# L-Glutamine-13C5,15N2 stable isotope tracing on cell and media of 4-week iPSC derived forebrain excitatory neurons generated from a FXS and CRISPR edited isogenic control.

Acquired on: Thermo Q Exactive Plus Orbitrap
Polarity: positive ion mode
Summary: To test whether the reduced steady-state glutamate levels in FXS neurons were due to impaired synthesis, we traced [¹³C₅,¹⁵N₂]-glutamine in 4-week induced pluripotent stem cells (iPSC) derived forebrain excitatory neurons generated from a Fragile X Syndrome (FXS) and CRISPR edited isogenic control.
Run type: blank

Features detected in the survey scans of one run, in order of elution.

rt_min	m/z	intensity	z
3.61	297.000	4.6e4	-
3.61	260.103	4.4e4	-
3.61	560.470	4.2e4	-
3.61	201.123	3.3e4	-
3.64	220.118	5.4e5	1
3.64	202.107	4.1e5	1
3.64	139.050	3.0e5	-
3.64	134.081	2.4e5	-
3.64	279.101	2.0e5	-
3.64	257.103	6.9e4	-
3.64	229.118	4.7e4	-
3.64	264.144	3.7e4	-
3.64	232.170	3.3e4	-
3.66	121.040	4.0e5	1
3.66	155.107	3.9e4	-
3.66	611.184	3.6e4	-
3.69	208.060	4.8e4	-
3.69	150.128	4.3e4	-
3.69	212.106	3.6e4	-
3.71	168.946	5.2e4	-
3.71	136.112	5.1e4	-
3.71	130.098	4.0e4	-
3.71	87.100	3.7e4	-
3.71	124.041	3.6e4	-
3.73	114.092	8.8e5	-
3.73	170.081	2.8e5	-
3.73	150.047	1.7e5	-
3.73	208.133	8.2e4	-
3.73	550.628	7.1e4	-
3.73	178.098	5.2e4	-
3.73	179.118	4.9e4	-
3.73	270.316	4.8e4	-
3.73	97.992	4.6e4	-
3.73	286.310	4.3e4	-
3.73	189.991	3.9e4	-
3.73	174.076	3.8e4	-
3.73	178.036	3.3e4	-
3.73	96.064	3.3e4	-
3.76	100.022	3.5e5	-
3.76	151.097	1.4e5	-
3.76	405.199	6.5e4	-
3.76	159.157	4.2e4	-
3.78	176.092	3.8e5	-
3.78	150.049	2.9e5	-
3.78	168.057	2.9e5	-
3.78	248.092	1.2e5	-
3.78	708.510	8.0e4	-
3.78	311.028	7.7e4	-
3.78	168.050	7.2e4	-
3.78	271.075	5.9e4	-
3.78	93.045	4.5e4	-
3.78	78.956	4.0e4	-
3.78	213.094	3.9e4	-
3.78	243.134	3.3e4	-
3.81	83.061	7.0e5	-
3.81	139.087	2.4e5	-
3.81	150.064	1.0e5	-
3.81	150.045	9.9e4	-
3.81	150.066	8.7e4	-
3.81	289.028	7.6e4	-
3.81	150.039	6.9e4	-
3.81	150.077	5.5e4	-
3.81	150.072	5.1e4	-
3.81	663.453	5.0e4	-
3.81	230.139	3.9e4	-
3.83	267.047	4.6e5	-
3.83	169.063	2.1e5	-
3.83	238.107	1.3e5	-
3.83	191.081	1.3e5	-
3.83	269.042	7.5e4	-
3.83	140.107	7.2e4	-
3.83	209.092	5.8e4	-
3.83	225.123	5.6e4	-
3.83	159.100	5.1e4	-
3.83	195.077	4.9e4	-
3.83	148.039	4.6e4	-
3.83	182.081	4.5e4	-
3.83	161.071	4.2e4	-
3.83	286.237	3.9e4	-
3.83	445.164	3.3e4	-
3.86	94.066	5.6e5	-
3.86	151.052	2.3e5	-
3.86	377.145	1.0e5	-
3.86	106.065	6.7e4	-
3.86	236.073	5.7e4	-
3.88	122.060	8.9e5	-
3.88	132.102	7.1e5	-
3.88	162.076	4.7e5	-
3.88	186.076	3.5e5	-
3.88	114.055	2.7e5	-
3.88	168.073	2.4e5	-
3.88	158.081	2.4e5	-
3.88	90.055	2.3e5	-
3.88	75.058	2.1e5	-
3.88	102.055	1.8e5	-
3.88	89.055	1.5e5	-
3.88	132.066	1.3e5	-
3.88	148.116	1.3e5	-
3.88	321.144	8.9e4	-
3.88	289.046	8.4e4	-
3.88	147.078	8.0e4	-
3.88	129.068	7.6e4	-
3.88	129.055	5.0e4	-
3.88	229.118	4.2e4	-
3.88	237.163	4.0e4	-
3.88	211.144	3.7e4	-
3.90	114.092	9.2e5	-
3.90	114.066	7.8e5	1
3.90	267.064	2.2e5	-
3.90	172.170	6.5e4	-
3.90	453.343	5.9e4	-
3.90	302.196	5.7e4	-
3.90	171.076	5.1e4	-
3.90	399.127	4.5e4	-
3.90	709.514	4.1e4	-
3.90	111.044	3.9e4	-
3.90	101.035	3.7e4	-
3.93	162.055	1.8e5	-
3.93	150.060	1.7e5	-
3.93	150.042	8.6e4	-
3.93	286.958	5.2e4	-
3.93	429.278	4.5e4	-
3.93	209.128	3.5e4	-
3.95	188.092	8.4e5	1
3.95	165.066	1.2e5	-
3.95	124.039	7.8e4	-
3.95	332.132	7.2e4	-
3.95	192.102	4.5e4	-
3.95	234.918	4.4e4	-
3.95	209.102	4.1e4	-
3.95	156.991	4.0e4	-
3.95	176.071	3.8e4	-
3.95	212.128	3.3e4	-
3.98	251.160	4.0e5	-
3.98	143.154	3.1e5	-
3.98	133.076	4.7e4	-
3.98	126.128	4.6e4	-
3.98	145.076	4.5e4	-
3.98	231.134	4.2e4	-
3.98	532.439	3.7e4	-
4.00	434.098	1.0e5	-
4.00	240.142	4.8e4	-
4.00	208.170	4.5e4	-
4.02	181.108	3.3e5	-
4.02	266.080	6.9e4	-
4.02	100.040	5.8e4	-
4.02	166.050	4.1e4	-
4.02	258.242	3.2e4	-
4.05	331.129	3.8e5	-
4.05	116.090	5.6e4	-
4.05	379.069	5.0e4	-
4.07	131.061	5.9e4	-
4.07	359.121	4.4e4	-
4.07	236.073	4.2e4	-
4.07	337.139	3.3e4	-
4.10	357.088	7.3e4	-
4.10	184.108	4.0e4	-
4.10	252.144	3.7e4	-
4.12	162.091	3.9e4	-
4.15	114.066	7.1e5	1
4.15	268.104	2.7e5	-
4.15	308.170	1.3e5	-
4.15	216.159	9.7e4	-
4.15	133.080	5.2e4	-
4.15	339.264	5.1e4	-
4.15	338.105	4.6e4	-
4.15	97.992	4.0e4	-
4.17	436.341	4.6e4	-
4.17	295.112	4.2e4	-
4.17	340.394	3.5e4	-
4.19	529.178	8.6e4	-
4.19	130.050	5.0e4	-
4.19	135.117	4.9e4	-
4.19	291.116	4.5e4	-
4.19	212.164	4.0e4	-
4.19	85.040	3.5e4	-
4.22	410.138	3.1e5	1
4.22	337.101	1.8e5	-
4.22	228.087	1.3e5	-
4.22	454.164	8.3e4	-
4.22	226.180	4.5e4	-
4.22	290.269	4.0e4	-
4.24	180.102	1.1e5	-
4.24	161.092	8.1e4	-
4.24	234.185	5.9e4	-
4.24	119.090	4.4e4	-
4.27	295.033	2.3e5	-
4.27	328.296	5.9e4	-
4.27	335.026	5.0e4	-
4.27	207.113	4.6e4	-
4.29	134.027	1.1e5	-
4.29	208.097	8.3e4	-
4.29	183.088	8.1e4	-
4.29	311.007	8.0e4	-
4.29	222.098	7.8e4	-
4.29	186.112	6.8e4	-
4.29	120.066	6.4e4	-
4.29	484.139	6.2e4	-
4.29	179.082	5.7e4	-
4.29	257.128	5.3e4	-
